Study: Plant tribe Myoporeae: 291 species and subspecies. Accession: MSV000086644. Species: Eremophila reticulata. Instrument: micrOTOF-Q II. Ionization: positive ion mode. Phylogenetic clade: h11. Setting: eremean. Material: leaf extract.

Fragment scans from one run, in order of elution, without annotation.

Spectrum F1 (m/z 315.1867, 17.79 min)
M/Z & norm. int. (%) \\
67.0558 & 12 \\
79.0533 & 4 \\
81.0710 & 8 \\
93.0760 & 5 \\
109.1014 & 100 \\
110.1033 & 11 \\
121.0690 & 5 \\
159.1144 & 4 \\
189.0906 & 6 \\
207.1017 & 16 \\

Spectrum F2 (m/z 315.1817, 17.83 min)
M/Z & norm. int. (%) \\
67.0528 & 16 \\
81.0710 & 5 \\
109.1016 & 100 \\
110.1028 & 6 \\
189.0890 & 5 \\
207.1033 & 14 \\
215.1086 & 4 \\
231.1073 & 8 \\

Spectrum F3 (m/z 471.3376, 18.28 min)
M/Z & norm. int. (%) \\
161.1342 & 5 \\
175.1499 & 6 \\
187.1481 & 4 \\
189.1636 & 8 \\
191.1769 & 10 \\
201.1574 & 5 \\
205.1618 & 5 \\
217.1524 & 7 \\
235.1695 & 100 \\
236.1700 & 20 \\

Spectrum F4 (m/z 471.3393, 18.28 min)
M/Z & norm. int. (%) \\
189.1611 & 5 \\
191.1748 & 11 \\
207.1784 & 5 \\
217.1653 & 7 \\
235.1685 & 100 \\
236.1710 & 17 \\
407.3231 & 5 \\
425.3398 & 9 \\
453.3344 & 5 \\
471.3409 & 6 \\

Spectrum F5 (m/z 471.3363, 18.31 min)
M/Z & norm. int. (%) \\
175.1494 & 7 \\
189.1646 & 7 \\
191.1792 & 8 \\
205.1516 & 6 \\
209.1945 & 5 \\
217.1544 & 5 \\
217.1983 & 6 \\
235.1715 & 100 \\
236.1705 & 20 \\
425.3492 & 12 \\

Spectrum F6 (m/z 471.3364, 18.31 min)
M/Z & norm. int. (%) \\
121.0947 & 4 \\
175.1447 & 6 \\
189.1682 & 6 \\
191.1818 & 12 \\
215.1743 & 5 \\
217.1580 & 6 \\
235.1682 & 100 \\
236.1734 & 15 \\
425.3406 & 11 \\
453.3438 & 5 \\

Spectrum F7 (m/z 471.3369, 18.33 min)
M/Z & norm. int. (%) \\
109.0999 & 9 \\
189.1658 & 6 \\
191.1778 & 17 \\
217.1570 & 6 \\
235.1690 & 100 \\
236.1749 & 17 \\
237.1791 & 5 \\
425.3394 & 6 \\
435.3351 & 6 \\
453.3282 & 8 \\

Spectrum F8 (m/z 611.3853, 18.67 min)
M/Z & norm. int. (%) \\
211.1510 & 22 \\
229.1550 & 34 \\
247.1665 & 19 \\
255.2097 & 30 \\
273.2230 & 58 \\
275.1668 & 100 \\
301.2134 & 91 \\
302.2188 & 28 \\
319.2274 & 37 \\
609.2670 & 32 \\

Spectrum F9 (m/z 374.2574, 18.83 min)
M/Z & norm. int. (%) \\
147.1125 & 5 \\
161.0862 & 6 \\
161.1165 & 6 \\
260.2468 & 7 \\
328.2626 & 100 \\
329.2705 & 26 \\
333.7730 & 5 \\
346.2770 & 42 \\
347.2773 & 9 \\
356.2524 & 7 \\

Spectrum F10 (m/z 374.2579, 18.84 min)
M/Z & norm. int. (%) \\
100.0792 & 5 \\
107.0842 & 5 \\
260.2431 & 7 \\
273.2275 & 5 \\
302.1859 & 5 \\
328.2652 & 100 \\
329.2709 & 33 \\
330.2710 & 5 \\
346.2746 & 30 \\
347.2737 & 12 \\

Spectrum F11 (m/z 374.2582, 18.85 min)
M/Z & norm. int. (%) \\
112.0812 & 10 \\
147.0949 & 6 \\
188.1891 & 6 \\
260.2449 & 8 \\
293.1779 & 6 \\
328.2630 & 100 \\
329.2702 & 33 \\
330.2695 & 6 \\
346.2758 & 52 \\
347.2749 & 17 \\

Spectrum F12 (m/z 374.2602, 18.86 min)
M/Z & norm. int. (%) \\
86.0592 & 7 \\
112.0935 & 5 \\
124.0821 & 5 \\
131.0828 & 5 \\
161.0990 & 6 \\
260.2393 & 7 \\
328.2665 & 100 \\
329.2669 & 30 \\
346.2747 & 40 \\
347.2760 & 11 \\

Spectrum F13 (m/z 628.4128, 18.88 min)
M/Z & norm. int. (%) \\
143.0905 & 10 \\
145.1023 & 13 \\
255.2112 & 28 \\
273.2216 & 100 \\
274.2251 & 26 \\
275.1597 & 10 \\
301.2197 & 57 \\
302.2210 & 11 \\
319.2309 & 29 \\
320.2331 & 17 \\

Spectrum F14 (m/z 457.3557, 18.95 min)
M/Z & norm. int. (%) \\
95.0868 & 22 \\
121.1044 & 17 \\
163.1498 & 17 \\
189.1651 & 25 \\
191.1797 & 83 \\
192.1814 & 26 \\
203.1792 & 100 \\
221.2130 & 16 \\
249.1854 & 53 \\
439.3591 & 16 \\

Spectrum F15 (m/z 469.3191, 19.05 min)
M/Z & norm. int. (%) \\
175.1504 & 12 \\
189.1643 & 12 \\
205.1635 & 9 \\
207.1777 & 27 \\
217.1595 & 10 \\
231.1755 & 9 \\
233.1553 & 100 \\
234.1541 & 7 \\
423.3291 & 13 \\
425.3392 & 10 \\

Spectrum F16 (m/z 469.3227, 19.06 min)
M/Z & norm. int. (%) \\
119.0870 & 7 \\
175.1462 & 8 \\
189.1665 & 11 \\
205.1579 & 9 \\
207.1732 & 20 \\
217.1580 & 9 \\
233.1538 & 100 \\
234.1531 & 28 \\
423.3243 & 18 \\
425.3405 & 8 \\

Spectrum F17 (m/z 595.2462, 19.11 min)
M/Z & norm. int. (%) \\
127.1420 & 4 \\
303.2402 & 7 \\
408.1173 & 4 \\
535.2438 & 5 \\
553.6603 & 4 \\
595.2504 & 100 \\

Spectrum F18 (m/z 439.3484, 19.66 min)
M/Z & norm. int. (%) \\
95.0872 & 14 \\
107.0860 & 12 \\
189.1610 & 52 \\
191.1797 & 58 \\
203.1788 & 100 \\
204.1849 & 15 \\
205.1975 & 47 \\
217.1957 & 13 \\
231.2075 & 15 \\
249.1863 & 26 \\

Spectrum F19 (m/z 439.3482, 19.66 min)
M/Z & norm. int. (%) \\
95.0854 & 17 \\
135.1160 & 16 \\
149.1305 & 14 \\
189.1653 & 34 \\
191.1807 & 64 \\
203.1806 & 100 \\
204.1884 & 15 \\
205.1921 & 15 \\
249.1847 & 31 \\
439.3454 & 17 \\

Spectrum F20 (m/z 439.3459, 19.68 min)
M/Z & norm. int. (%) \\
95.0845 & 39 \\
163.1470 & 18 \\
189.1651 & 61 \\
191.1800 & 90 \\
192.1816 & 28 \\
201.1627 & 18 \\
203.1809 & 100 \\
204.1811 & 24 \\
205.1955 & 33 \\
249.1823 & 49 \\

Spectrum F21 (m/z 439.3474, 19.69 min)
M/Z & norm. int. (%) \\
95.0873 & 29 \\
119.0847 & 15 \\
121.1002 & 23 \\
135.1207 & 23 \\
189.1652 & 39 \\
191.1819 & 90 \\
201.1631 & 14 \\
203.1800 & 100 \\
205.1960 & 36 \\
249.1886 & 39 \\

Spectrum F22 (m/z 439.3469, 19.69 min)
M/Z & norm. int. (%) \\
109.1012 & 25 \\
135.1168 & 22 \\
149.1321 & 33 \\
163.1484 & 22 \\
189.1651 & 50 \\
191.1794 & 86 \\
203.1792 & 100 \\
204.1844 & 20 \\
205.1975 & 33 \\
249.1834 & 48 \\

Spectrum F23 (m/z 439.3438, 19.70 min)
M/Z & norm. int. (%) \\
109.1011 & 20 \\
135.1167 & 27 \\
149.1317 & 26 \\
189.1636 & 43 \\
191.1802 & 75 \\
201.1636 & 19 \\
203.1810 & 100 \\
204.1834 & 18 \\
205.1958 & 40 \\
249.1846 & 30 \\

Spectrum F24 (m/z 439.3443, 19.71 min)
M/Z & norm. int. (%) \\
95.0883 & 18 \\
121.1010 & 23 \\
135.1178 & 20 \\
189.1618 & 43 \\
191.1793 & 98 \\
192.1846 & 19 \\
201.1657 & 24 \\
203.1790 & 100 \\
205.1932 & 40 \\
249.1832 & 51 \\

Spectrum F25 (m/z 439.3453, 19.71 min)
M/Z & norm. int. (%) \\
95.0854 & 22 \\
109.1017 & 30 \\
121.0984 & 14 \\
135.1167 & 13 \\
147.1178 & 12 \\
189.1634 & 33 \\
191.1779 & 81 \\
203.1799 & 100 \\
205.1951 & 38 \\
249.1831 & 23 \\

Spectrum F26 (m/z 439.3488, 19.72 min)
M/Z & norm. int. (%) \\
107.0872 & 17 \\
109.1012 & 24 \\
149.1325 & 24 \\
163.1511 & 15 \\
189.1655 & 31 \\
191.1798 & 86 \\
192.1854 & 16 \\
203.1803 & 100 \\
205.1945 & 35 \\
249.1852 & 36 \\

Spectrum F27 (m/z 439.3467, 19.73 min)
M/Z & norm. int. (%) \\
109.1019 & 18 \\
121.1016 & 21 \\
135.1138 & 16 \\
163.1432 & 14 \\
189.1626 & 30 \\
191.1808 & 64 \\
203.1808 & 100 \\
205.1944 & 47 \\
217.1948 & 15 \\
249.1856 & 29 \\

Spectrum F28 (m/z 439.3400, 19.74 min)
M/Z & norm. int. (%) \\
95.0884 & 19 \\
109.1020 & 22 \\
121.1012 & 13 \\
123.1244 & 15 \\
189.1641 & 50 \\
191.1776 & 77 \\
203.1800 & 100 \\
205.1944 & 33 \\
247.1716 & 13 \\
249.1808 & 32 \\

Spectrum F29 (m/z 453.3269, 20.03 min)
M/Z & norm. int. (%) \\
95.0845 & 21 \\
187.1500 & 21 \\
189.1647 & 40 \\
201.1629 & 58 \\
205.1595 & 26 \\
219.1742 & 100 \\
235.1686 & 34 \\
247.1694 & 18 \\
407.3325 & 54 \\
435.3268 & 18 \\

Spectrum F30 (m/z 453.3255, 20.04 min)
M/Z & norm. int. (%) \\
95.0850 & 21 \\
107.0861 & 23 \\
163.1508 & 20 \\
187.1444 & 23 \\
189.1637 & 44 \\
201.1638 & 81 \\
205.1606 & 29 \\
219.1732 & 100 \\
235.1667 & 38 \\
407.3361 & 31 \\

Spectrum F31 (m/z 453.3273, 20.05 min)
M/Z & norm. int. (%) \\
121.1013 & 27 \\
149.1319 & 21 \\
163.1118 & 23 \\
189.1641 & 60 \\
201.1658 & 67 \\
219.1773 & 100 \\
235.1682 & 42 \\
247.1702 & 33 \\
407.3375 & 28 \\
408.3352 & 23 \\

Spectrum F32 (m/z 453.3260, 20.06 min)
M/Z & norm. int. (%) \\
95.0833 & 21 \\
121.1010 & 32 \\
175.1445 & 27 \\
189.1639 & 44 \\
201.1651 & 57 \\
205.1614 & 28 \\
219.1741 & 100 \\
235.1733 & 38 \\
247.1717 & 31 \\
407.3304 & 55 \\

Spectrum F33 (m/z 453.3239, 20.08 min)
M/Z & norm. int. (%) \\
121.0999 & 21 \\
175.1454 & 24 \\
177.1617 & 20 \\
187.1502 & 22 \\
189.1683 & 32 \\
201.1634 & 46 \\
215.1734 & 20 \\
219.1744 & 100 \\
235.1688 & 23 \\
407.3290 & 39 \\

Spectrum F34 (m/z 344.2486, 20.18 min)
M/Z & norm. int. (%) \\
67.0515 & 6 \\
69.0679 & 10 \\
109.1020 & 8 \\
121.0587 & 7 \\
161.0961 & 7 \\
316.2663 & 100 \\
317.2671 & 32 \\
318.2697 & 5 \\

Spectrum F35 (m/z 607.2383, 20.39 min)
M/Z & norm. int. (%) \\
162.1335 & 17 \\
543.8303 & 20 \\
547.2782 & 22 \\
588.4545 & 100 \\
589.4385 & 62 \\
590.4367 & 29 \\

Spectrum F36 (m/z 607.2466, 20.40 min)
M/Z & norm. int. (%) \\
119.0765 & 5 \\
198.1516 & 7 \\
211.1568 & 6 \\
549.8674 & 6 \\
588.4389 & 38 \\
588.5458 & 10 \\
589.4643 & 21 \\
589.6840 & 5 \\
590.4546 & 10 \\
607.2532 & 100 \\

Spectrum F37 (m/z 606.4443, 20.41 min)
M/Z & norm. int. (%) \\
159.1459 & 10 \\
201.1671 & 12 \\
482.3340 & 10 \\
588.4428 & 100 \\
589.4487 & 59 \\
590.4306 & 13 \\
606.4421 & 78 \\

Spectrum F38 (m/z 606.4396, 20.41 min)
M/Z & norm. int. (%) \\
109.1048 & 9 \\
187.1631 & 11 \\
269.2326 & 8 \\
315.2488 & 11 \\
547.2746 & 8 \\
588.4421 & 100 \\
589.4330 & 41 \\
589.5452 & 21 \\
590.4221 & 15 \\
590.4832 & 9 \\

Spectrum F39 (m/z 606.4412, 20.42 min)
M/Z & norm. int. (%) \\
177.1638 & 9 \\
185.1367 & 9 \\
213.1905 & 9 \\
229.2537 & 9 \\
301.2119 & 9 \\
547.2209 & 12 \\
588.4368 & 100 \\
589.4360 & 60 \\
589.6320 & 9 \\
590.4413 & 12 \\

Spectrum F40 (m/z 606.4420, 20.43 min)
M/Z & norm. int. (%) \\
163.1045 & 7 \\
185.0765 & 7 \\
203.2367 & 7 \\
230.2448 & 8 \\
253.2400 & 6 \\
452.6790 & 7 \\
542.9271 & 8 \\
588.4388 & 100 \\
589.4407 & 33 \\
590.4434 & 13 \\

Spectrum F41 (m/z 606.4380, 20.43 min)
M/Z & norm. int. (%) \\
133.1073 & 7 \\
161.1437 & 9 \\
193.1517 & 7 \\
315.2285 & 7 \\
548.2496 & 8 \\
588.4399 & 100 \\
588.6543 & 7 \\
589.4578 & 52 \\
590.4423 & 8 \\
606.4419 & 84 \\

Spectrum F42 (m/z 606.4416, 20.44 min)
M/Z & norm. int. (%) \\
133.1031 & 5 \\
163.1434 & 6 \\
213.1582 & 7 \\
547.2281 & 7 \\
588.4444 & 100 \\
589.4498 & 38 \\
590.4310 & 10 \\
606.4505 & 36 \\

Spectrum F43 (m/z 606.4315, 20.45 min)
M/Z & norm. int. (%) \\
259.2106 & 5 \\
269.2437 & 5 \\
545.4164 & 5 \\
571.3806 & 7 \\
588.4454 & 100 \\
589.4374 & 36 \\
589.5223 & 21 \\
590.4489 & 8 \\

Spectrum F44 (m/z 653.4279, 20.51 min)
M/Z & norm. int. (%) \\
83.9953 & 22 \\
131.0879 & 25 \\
199.1485 & 23 \\
245.1583 & 50 \\
255.2147 & 27 \\
273.2251 & 81 \\
274.2184 & 28 \\
283.2056 & 41 \\
301.2140 & 100 \\
302.2157 & 28 \\

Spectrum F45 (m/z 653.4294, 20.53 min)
M/Z & norm. int. (%) \\
109.1021 & 54 \\
145.0958 & 39 \\
149.0617 & 48 \\
199.1502 & 55 \\
245.1552 & 46 \\
255.2116 & 100 \\
273.2164 & 98 \\
301.2163 & 93 \\
317.2131 & 42 \\
319.2258 & 44 \\

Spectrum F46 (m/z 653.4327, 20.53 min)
M/Z & norm. int. (%) \\
111.1164 & 13 \\
219.1393 & 13 \\
243.2186 & 8 \\
245.1523 & 9 \\
255.2113 & 19 \\
256.2092 & 11 \\
273.2309 & 42 \\
301.2171 & 39 \\
317.2098 & 11 \\
653.4420 & 100 \\

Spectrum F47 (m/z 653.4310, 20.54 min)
M/Z & norm. int. (%) \\
109.1020 & 8 \\
145.1028 & 8 \\
243.2110 & 9 \\
245.1485 & 9 \\
255.2112 & 25 \\
273.2260 & 22 \\
299.2024 & 9 \\
301.2160 & 17 \\
317.2135 & 10 \\
653.4398 & 100 \\

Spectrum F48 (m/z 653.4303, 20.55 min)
M/Z & norm. int. (%) \\
109.0987 & 38 \\
145.1029 & 31 \\
149.0599 & 29 \\
255.2161 & 67 \\
256.2313 & 29 \\
273.2224 & 85 \\
289.2101 & 29 \\
290.2269 & 32 \\
301.2186 & 100 \\
319.2334 & 32 \\

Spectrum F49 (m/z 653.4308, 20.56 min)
M/Z & norm. int. (%) \\
109.1005 & 8 \\
189.0928 & 8 \\
233.1549 & 12 \\
245.1587 & 11 \\
255.2107 & 19 \\
273.2240 & 22 \\
274.2262 & 9 \\
301.2174 & 41 \\
317.2097 & 8 \\
653.4405 & 100 \\

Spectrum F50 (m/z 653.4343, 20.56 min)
M/Z & norm. int. (%) \\
109.1002 & 10 \\
149.0575 & 10 \\
245.1613 & 11 \\
255.2122 & 15 \\
273.2249 & 16 \\
274.2243 & 12 \\
289.2211 & 9 \\
301.2193 & 17 \\
302.2282 & 10 \\
653.4434 & 100 \\

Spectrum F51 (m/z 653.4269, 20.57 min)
M/Z & norm. int. (%) \\
185.1300 & 44 \\
187.1488 & 52 \\
199.1453 & 59 \\
255.2116 & 75 \\
256.2144 & 34 \\
273.2276 & 100 \\
301.2202 & 88 \\
302.2173 & 54 \\
317.2168 & 41 \\
319.2281 & 45 \\

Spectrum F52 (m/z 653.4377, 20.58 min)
M/Z & norm. int. (%) \\
105.0693 & 9 \\
131.0816 & 9 \\
149.0606 & 9 \\
243.2133 & 10 \\
255.2120 & 21 \\
273.2207 & 20 \\
301.2170 & 45 \\
301.2606 & 9 \\
302.2168 & 12 \\
653.4426 & 100 \\

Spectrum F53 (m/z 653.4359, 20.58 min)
M/Z & norm. int. (%) \\
131.0878 & 8 \\
245.1935 & 8 \\
255.2108 & 14 \\
273.2191 & 27 \\
274.2263 & 13 \\
289.2151 & 10 \\
301.2182 & 36 \\
317.2060 & 10 \\
319.2272 & 11 \\
653.4400 & 100 \\

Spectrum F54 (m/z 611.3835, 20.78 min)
M/Z & norm. int. (%) \\
109.1020 & 33 \\
131.0856 & 47 \\
213.1618 & 54 \\
229.1576 & 36 \\
247.1711 & 39 \\
273.2213 & 66 \\
275.1662 & 83 \\
301.2171 & 100 \\
319.2282 & 44 \\
557.3562 & 34 \\

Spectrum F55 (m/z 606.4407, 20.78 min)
M/Z & norm. int. (%) \\
271.2055 & 5 \\
273.2314 & 6 \\
301.2215 & 9 \\
455.2648 & 5 \\
588.4410 & 100 \\
589.4437 & 56 \\
590.4495 & 15 \\
591.6173 & 5 \\

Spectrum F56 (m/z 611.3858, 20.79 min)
M/Z & norm. int. (%) \\
109.0992 & 37 \\
131.0857 & 41 \\
213.1661 & 43 \\
229.1637 & 39 \\
255.2131 & 53 \\
257.1517 & 45 \\
273.2253 & 56 \\
275.1653 & 100 \\
301.2167 & 82 \\
319.2296 & 41 \\

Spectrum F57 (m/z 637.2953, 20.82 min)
M/Z & norm. int. (%) \\
189.1606 & 12 \\
255.2160 & 20 \\
273.2310 & 22 \\
299.2125 & 10 \\
301.2180 & 36 \\
302.2157 & 17 \\
319.2313 & 30 \\
525.1878 & 12 \\
581.2440 & 100 \\
582.2808 & 25 \\

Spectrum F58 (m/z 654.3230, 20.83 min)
M/Z & norm. int. (%) \\
161.1421 & 6 \\
255.1980 & 7 \\
273.2280 & 7 \\
301.2182 & 8 \\
319.2354 & 5 \\
581.2538 & 22 \\
582.2501 & 16 \\
637.3019 & 100 \\
638.3130 & 45 \\
639.3255 & 10 \\

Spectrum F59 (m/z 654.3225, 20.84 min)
M/Z & norm. int. (%) \\
301.2206 & 7 \\
317.2144 & 7 \\
319.2195 & 7 \\
581.2400 & 32 \\
582.2452 & 8 \\
635.4241 & 6 \\
637.3085 & 100 \\
637.5356 & 5 \\
638.3164 & 44 \\
639.3035 & 12 \\

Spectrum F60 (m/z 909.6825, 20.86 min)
M/Z & norm. int. (%) \\
177.1650 & 6 \\
203.1935 & 5 \\
205.1593 & 7 \\
409.3486 & 52 \\
410.3500 & 22 \\
437.3435 & 39 \\
438.3459 & 11 \\
455.3511 & 100 \\
456.3564 & 36 \\
457.3576 & 9 \\

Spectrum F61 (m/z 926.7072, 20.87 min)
M/Z & norm. int. (%) \\
409.3416 & 13 \\
410.3584 & 8 \\
437.3373 & 18 \\
438.3466 & 6 \\
455.3511 & 100 \\
456.3567 & 28 \\
472.3774 & 54 \\
473.3806 & 16 \\

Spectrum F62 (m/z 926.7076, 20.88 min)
M/Z & norm. int. (%) \\
409.3419 & 12 \\
437.3419 & 16 \\
455.3529 & 100 \\
456.3562 & 30 \\
457.3539 & 5 \\
472.3787 & 53 \\
473.3821 & 17 \\
474.3848 & 4 \\

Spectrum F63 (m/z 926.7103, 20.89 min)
M/Z & norm. int. (%) \\
409.3475 & 9 \\
437.3434 & 12 \\
438.3568 & 6 \\
455.3546 & 100 \\
456.3521 & 31 \\
457.3589 & 8 \\
472.3793 & 57 \\
473.3827 & 19 \\

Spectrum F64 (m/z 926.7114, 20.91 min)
M/Z & norm. int. (%) \\
409.3491 & 12 \\
437.3437 & 19 \\
438.3466 & 6 \\
455.3527 & 100 \\
456.3545 & 28 \\
457.3654 & 5 \\
472.3782 & 48 \\
473.3869 & 17 \\

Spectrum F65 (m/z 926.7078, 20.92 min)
M/Z & norm. int. (%) \\
409.3470 & 10 \\
437.3416 & 13 \\
438.3519 & 6 \\
455.3526 & 100 \\
456.3551 & 31 \\
457.3659 & 5 \\
472.3807 & 51 \\
473.3813 & 24 \\

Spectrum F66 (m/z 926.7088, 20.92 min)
M/Z & norm. int. (%) \\
409.3454 & 10 \\
410.3541 & 4 \\
437.3383 & 17 \\
455.3534 & 100 \\
456.3622 & 31 \\
472.3796 & 49 \\
473.3831 & 18 \\

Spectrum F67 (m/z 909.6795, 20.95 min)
M/Z & norm. int. (%) \\
205.1597 & 19 \\
249.1836 & 5 \\
409.3467 & 65 \\
410.3492 & 23 \\
411.3549 & 5 \\
437.3410 & 35 \\
438.3434 & 12 \\
455.3531 & 100 \\
456.3545 & 27 \\
457.3517 & 6 \\

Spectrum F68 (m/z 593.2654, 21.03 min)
M/Z & norm. int. (%) \\
255.2123 & 23 \\
313.2738 & 20 \\
411.3473 & 21 \\
533.1790 & 22 \\
533.2345 & 20 \\
555.5793 & 40 \\
591.2535 & 100 \\

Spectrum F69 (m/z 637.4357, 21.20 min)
M/Z & norm. int. (%) \\
131.0882 & 31 \\
189.0899 & 36 \\
199.1433 & 21 \\
245.2275 & 20 \\
255.2133 & 66 \\
273.2227 & 60 \\
283.2059 & 38 \\
301.2175 & 100 \\
302.2243 & 23 \\
319.2253 & 22 \\

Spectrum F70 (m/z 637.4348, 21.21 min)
M/Z & norm. int. (%) \\
109.1013 & 25 \\
131.0863 & 40 \\
143.0846 & 22 \\
149.0616 & 24 \\
219.1434 & 23 \\
255.2106 & 100 \\
273.2208 & 67 \\
283.2047 & 81 \\
301.2181 & 100 \\
302.2186 & 26 \\

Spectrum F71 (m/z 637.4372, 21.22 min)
M/Z & norm. int. (%) \\
95.0874 & 22 \\
131.0871 & 33 \\
149.0603 & 23 \\
199.1465 & 23 \\
245.2225 & 23 \\
255.2124 & 90 \\
273.2245 & 55 \\
283.2055 & 49 \\
301.2212 & 100 \\
302.2233 & 23 \\

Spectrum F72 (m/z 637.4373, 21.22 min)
M/Z & norm. int. (%) \\
131.0856 & 26 \\
149.0629 & 18 \\
189.0918 & 41 \\
199.1455 & 22 \\
255.2111 & 100 \\
256.2184 & 21 \\
273.2212 & 63 \\
283.2052 & 59 \\
301.2196 & 80 \\
302.2222 & 20 \\

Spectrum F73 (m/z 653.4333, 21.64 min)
M/Z & norm. int. (%) \\
145.1044 & 12 \\
189.0945 & 14 \\
255.2105 & 21 \\
273.2214 & 50 \\
274.2257 & 14 \\
299.2053 & 32 \\
301.2163 & 42 \\
317.2133 & 100 \\
319.2188 & 19 \\
335.2216 & 44 \\

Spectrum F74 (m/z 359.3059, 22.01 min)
M/Z & norm. int. (%) \\
71.0851 & 100 \\
81.0701 & 61 \\
83.0870 & 33 \\
85.1014 & 73 \\
95.0867 & 70 \\
97.1015 & 54 \\
109.1015 & 58 \\
111.1161 & 27 \\
123.1191 & 28 \\
267.2717 & 29 \\

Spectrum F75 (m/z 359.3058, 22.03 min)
M/Z & norm. int. (%) \\
69.0703 & 19 \\
71.0851 & 100 \\
81.0713 & 41 \\
83.0864 & 47 \\
85.1018 & 87 \\
95.0877 & 68 \\
97.1032 & 21 \\
109.1017 & 54 \\
123.1181 & 24 \\
267.2690 & 28 \\

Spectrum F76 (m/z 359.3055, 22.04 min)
M/Z & norm. int. (%) \\
69.0691 & 25 \\
71.0857 & 94 \\
81.0707 & 40 \\
83.0873 & 26 \\
85.1010 & 100 \\
95.0853 & 84 \\
97.1009 & 30 \\
109.1020 & 44 \\
267.2686 & 22 \\
341.3091 & 26 \\

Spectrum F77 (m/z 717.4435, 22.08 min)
M/Z & norm. int. (%) \\
191.1442 & 100 \\
192.1437 & 16 \\
505.4808 & 6 \\
644.3893 & 10 \\
700.4352 & 7 \\

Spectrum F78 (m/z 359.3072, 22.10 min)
M/Z & norm. int. (%) \\
67.0545 & 33 \\
71.0856 & 94 \\
81.0743 & 27 \\
83.0850 & 39 \\
85.1019 & 76 \\
95.0855 & 100 \\
97.1012 & 29 \\
109.1013 & 42 \\
123.1174 & 28 \\
267.2717 & 27 \\

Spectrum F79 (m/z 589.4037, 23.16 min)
M/Z & norm. int. (%) \\
177.0554 & 100 \\
178.0574 & 13 \\
273.2492 & 5 \\

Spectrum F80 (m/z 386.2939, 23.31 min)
M/Z & norm. int. (%) \\
59.0482 & 7 \\
95.0852 & 5 \\
358.3102 & 100 \\
359.3110 & 27 \\
359.3689 & 8 \\
360.3219 & 8 \\
386.2962 & 14 \\

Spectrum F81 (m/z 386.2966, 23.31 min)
M/Z & norm. int. (%) \\
85.1020 & 5 \\
86.0981 & 5 \\
128.1062 & 7 \\
358.3092 & 100 \\
359.3185 & 33 \\
360.3219 & 7 \\
386.3013 & 16 \\

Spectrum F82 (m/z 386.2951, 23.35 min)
M/Z & norm. int. (%) \\
358.3110 & 100 \\
359.3154 & 30 \\

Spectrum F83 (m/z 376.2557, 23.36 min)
M/Z & norm. int. (%) \\
209.1289 & 46 \\
218.1471 & 44 \\
292.2018 & 42 \\
293.1867 & 100 \\
294.1780 & 43 \\
294.2259 & 43 \\
302.1944 & 79 \\

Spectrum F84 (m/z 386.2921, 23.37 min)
M/Z & norm. int. (%) \\
358.3103 & 100 \\
359.3146 & 16 \\

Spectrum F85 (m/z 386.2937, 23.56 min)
M/Z & norm. int. (%) \\
81.0698 & 4 \\
86.0994 & 11 \\
100.1159 & 4 \\
351.2400 & 5 \\
358.3074 & 100 \\
358.4228 & 5 \\
359.3189 & 26 \\

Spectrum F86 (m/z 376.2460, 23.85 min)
M/Z & norm. int. (%) \\
292.2017 & 100 \\
293.1953 & 75 \\
294.1837 & 37 \\
302.1874 & 88 \\

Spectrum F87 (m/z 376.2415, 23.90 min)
M/Z & norm. int. (%) \\
209.1368 & 62 \\
275.1809 & 41 \\
292.2001 & 50 \\
292.2439 & 50 \\
293.2090 & 73 \\
294.1831 & 29 \\
302.1942 & 100 \\
303.1955 & 32 \\
358.2458 & 45 \\

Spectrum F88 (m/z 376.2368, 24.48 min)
M/Z & norm. int. (%) \\
209.1317 & 49 \\
292.2059 & 56 \\
293.1829 & 79 \\
294.1992 & 34 \\
302.1901 & 100 \\
358.2371 & 41 \\

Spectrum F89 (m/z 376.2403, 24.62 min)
M/Z & norm. int. (%) \\
209.1346 & 39 \\
210.0931 & 31 \\
251.9054 & 36 \\
292.1954 & 46 \\
293.1804 & 58 \\
293.2195 & 56 \\
302.1902 & 100 \\
303.1953 & 40 \\
358.2569 & 34 \\
358.3047 & 31 \\

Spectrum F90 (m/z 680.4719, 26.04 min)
M/Z & norm. int. (%) \\
137.1611 & 5 \\
551.3141 & 10 \\
552.3859 & 6 \\
607.3864 & 46 \\
608.3882 & 15 \\
663.4601 & 100 \\
664.4550 & 51 \\
665.4672 & 9 \\
666.4496 & 5 \\

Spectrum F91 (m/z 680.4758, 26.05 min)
M/Z & norm. int. (%) \\
551.3160 & 10 \\
551.3685 & 10 \\
607.3869 & 35 \\
608.4119 & 16 \\
663.4496 & 100 \\
663.7156 & 6 \\
664.4625 & 49 \\
665.4565 & 11 \\

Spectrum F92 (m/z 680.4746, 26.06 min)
M/Z & norm. int. (%) \\
495.2740 & 9 \\
551.3261 & 11 \\
607.3994 & 41 \\
607.5381 & 5 \\
608.3977 & 19 \\
663.4564 & 100 \\
663.6204 & 18 \\
664.4531 & 59 \\
664.5331 & 20 \\
665.4633 & 8 \\

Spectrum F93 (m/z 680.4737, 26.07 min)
M/Z & norm. int. (%) \\
551.3300 & 10 \\
607.3932 & 21 \\
607.4792 & 11 \\
608.3849 & 16 \\
663.4518 & 100 \\
664.4493 & 49 \\
664.5577 & 26 \\
665.4627 & 11 \\

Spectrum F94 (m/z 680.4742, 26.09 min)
M/Z & norm. int. (%) \\
551.3310 & 6 \\
607.3898 & 23 \\
607.5385 & 6 \\
608.3909 & 17 \\
608.5589 & 4 \\
609.4471 & 10 \\
663.4553 & 100 \\
664.4550 & 46 \\
665.4596 & 8 \\

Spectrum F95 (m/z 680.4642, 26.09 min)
M/Z & norm. int. (%) \\
551.3373 & 6 \\
552.3190 & 7 \\
607.3932 & 29 \\
608.3911 & 16 \\
609.3900 & 6 \\
663.4607 & 100 \\
664.4611 & 47 \\
664.6168 & 5 \\
665.4727 & 10 \\

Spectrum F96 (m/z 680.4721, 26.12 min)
M/Z & norm. int. (%) \\
495.2629 & 6 \\
551.3251 & 7 \\
607.3943 & 44 \\
608.4050 & 15 \\
663.4526 & 100 \\
664.4638 & 50 \\
665.4644 & 11 \\

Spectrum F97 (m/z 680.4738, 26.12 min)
M/Z & norm. int. (%) \\
551.3333 & 5 \\
552.3271 & 8 \\
607.3916 & 28 \\
608.3934 & 16 \\
663.4529 & 100 \\
664.4570 & 47 \\
665.4643 & 12 \\
